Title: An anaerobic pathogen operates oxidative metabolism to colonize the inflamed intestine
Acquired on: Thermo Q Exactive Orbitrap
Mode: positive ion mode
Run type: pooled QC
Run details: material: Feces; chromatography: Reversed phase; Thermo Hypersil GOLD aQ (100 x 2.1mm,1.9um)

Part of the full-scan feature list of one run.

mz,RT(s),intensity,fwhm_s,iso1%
150.091,129,5.2e5,6,-
412.135,129,4.7e5,5,-
376.172,129,4.3e5,8,-
184.061,129,3.6e5,6,-
270.108,129,3.5e5,6,-
340.198,129,3.5e5,5,-
317.182,131,8.0e5,6,-
310.176,131,3.9e5,24,16
283.104,132,1.4e6,6,-
306.148,132,1.2e6,6,-
151.062,132,1.0e6,6,-
283.140,132,6.6e5,7,-
405.162,132,4.3e5,7,-
270.181,132,4.0e5,6,-
217.118,132,3.7e5,9,-
345.250,132,3.2e5,6,-
286.176,132,3.2e5,11,-
118.086,134,2.1e6,9,-
356.120,134,1.4e6,6,-
174.149,134,7.0e5,6,-
286.140,134,5.1e5,12,-
218.093,134,4.5e5,6,-
139.982,134,3.2e5,178,-
233.113,135,1.1e6,11,9
259.129,135,7.6e5,6,-
179.129,135,6.7e5,9,16
332.178,135,6.3e5,5,-
388.154,135,6.1e5,6,-
283.129,135,6.1e5,6,-
226.119,135,6.0e5,6,-
204.123,135,5.8e5,6,-
354.129,135,5.8e5,6,-
281.150,135,5.6e5,6,-
300.119,135,5.2e5,6,-
282.120,135,4.3e5,11,-
394.128,135,4.1e5,6,-
297.181,135,3.9e5,6,-
532.273,135,3.4e5,5,-
324.228,135,3.3e5,6,-
357.250,135,3.2e5,8,-
303.145,137,1.2e6,6,-
245.161,137,1.1e6,6,-
322.107,137,7.2e5,8,-
347.156,137,6.6e5,8,-
348.176,137,4.8e5,6,-
410.214,137,4.2e5,6,-
254.139,137,3.7e5,11,-
88.076,137,3.3e5,9,-
330.101,137,3.1e5,6,-
189.124,138,1.9e6,6,-
253.118,138,1.5e6,6,-
190.108,138,1.4e6,6,-
182.093,138,1.3e6,6,-
263.103,138,9.3e5,6,15
113.964,138,6.9e5,17,-
417.234,138,6.2e5,6,-
224.103,138,4.4e5,6,-
265.085,140,1.2e6,6,-
379.128,140,1.1e6,8,-
247.111,140,9.7e5,6,13
380.112,140,8.8e5,6,-
205.108,140,7.0e5,5,-
318.166,140,6.9e5,6,-
331.198,140,3.3e5,6,-
187.144,141,1.8e6,6,19
311.124,141,1.3e6,6,15
373.281,141,8.2e5,6,-
314.144,141,7.8e5,6,-
317.182,141,7.3e5,15,-
276.156,141,4.8e5,6,-
703.289,141,3.9e5,6,-
319.090,141,3.6e5,6,-
508.171,141,3.4e5,6,-
194.067,143,2.1e6,6,-
188.128,143,7.8e5,8,-
334.161,143,7.2e5,12,-
227.103,143,3.5e5,6,-
215.049,143,3.0e5,6,-
361.172,144,2.7e6,6,15
255.145,144,1.7e6,6,-
256.177,144,1.2e6,6,-
294.145,144,1.1e6,6,-
306.145,144,1.1e6,6,20
196.123,144,1.0e6,6,21
361.198,144,8.7e5,6,-
391.237,144,5.4e5,6,-
459.197,144,3.9e5,6,-
181.103,144,3.5e5,5,-
263.096,146,9.1e5,7,12
214.119,146,4.9e5,14,-
323.680,147,5.2e5,6,-
283.140,147,4.8e5,4,-
229.155,147,3.3e5,6,-
246.037,149,1.9e6,6,11
206.045,149,1.1e6,6,-
304.150,149,1.1e6,10,14
250.129,149,7.5e5,6,-
246.145,149,5.2e5,6,-
494.198,149,5.0e5,6,-
199.108,149,4.6e5,7,-
